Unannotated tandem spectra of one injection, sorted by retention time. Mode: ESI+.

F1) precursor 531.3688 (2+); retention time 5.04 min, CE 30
111.0442 38
121.1019 28
131.0705 49
133.0860 282
155.0704 95
175.0965 39
177.1122 57
199.9446 24
265.2533 36
309.2790 999
310.2820 200
466.6560 40
647.8587 26

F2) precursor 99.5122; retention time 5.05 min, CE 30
58.0289 915
69.0336 999
72.0445 663

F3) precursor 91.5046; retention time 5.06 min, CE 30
44.0495 521
45.0529 999
52.0181 481
63.9381 379

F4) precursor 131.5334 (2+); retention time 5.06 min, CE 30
69.9936 39
78.9989 158
79.9966 20
86.0964 323
88.0042 152
89.0017 23
90.5069 999
91.0087 64
91.5046 120
99.5121 787
100.0140 52
100.5098 87
111.0201 955
111.5218 80
112.0178 107
115.9639 40
131.5334 89
133.9745 36
138.9801 41

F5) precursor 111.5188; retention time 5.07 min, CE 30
42.0338 257
69.9935 136
78.9989 999
79.9967 383
83.9967 374
84.9946 98
88.0042 607
89.0019 243
91.0088 129
93.0020 61
93.9998 22
97.9996 103
98.9974 44
100.0139 67

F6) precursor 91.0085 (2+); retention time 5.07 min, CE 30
44.0496 999
48.5837 935
50.0493 836
61.7354 783
69.4571 788
86.3900 910
132.2092 850

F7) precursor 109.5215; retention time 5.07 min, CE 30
42.0338 185
68.9933 124
77.0011 66
77.9987 999
82.9965 39
86.0063 51
87.0040 725
89.0082 621
90.0084 53
98.0136 269
99.0137 30

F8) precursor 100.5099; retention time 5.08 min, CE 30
59.0604 999
60.0444 129

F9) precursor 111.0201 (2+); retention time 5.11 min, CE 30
69.9936 59
78.9989 435
79.9966 48
83.9967 132
88.0042 235
89.0020 28
90.5069 999
91.0088 59
91.5046 96
97.9997 32
99.5122 636
100.0140 34
100.5099 55
111.0201 524
115.9640 119
131.5335 39
133.9746 62
138.9799 75

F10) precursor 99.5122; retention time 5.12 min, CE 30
58.0290 999
69.0335 936
72.0446 466
83.0131 603
83.0854 433

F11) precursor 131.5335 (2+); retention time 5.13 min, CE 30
69.9936 43
78.9989 158
83.9967 21
86.0964 332
88.0042 157
89.0019 20
90.5069 999
91.0089 55
91.5046 122
99.5122 794
100.0140 46
100.5098 92
111.0201 988
111.5218 76
112.0178 113
115.9640 46
131.5334 84
133.9748 34
138.9800 44

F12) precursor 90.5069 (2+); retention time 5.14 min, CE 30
42.1834 33
44.0495 999
45.0531 50
69.5272 34
72.0805 31
90.5070 44
108.6066 34

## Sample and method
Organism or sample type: Lacticaseibacillus casei
Mass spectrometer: Thermo Orbitrap Exploris 120
Sample: dose: 1.5 mM; medium: MRS; method: positive ion mode, reversed phase; time: 2 hours; material: bacterial cells; treatment: hydrogen peroxide oxidative stress; genotype: evolved strain
Study: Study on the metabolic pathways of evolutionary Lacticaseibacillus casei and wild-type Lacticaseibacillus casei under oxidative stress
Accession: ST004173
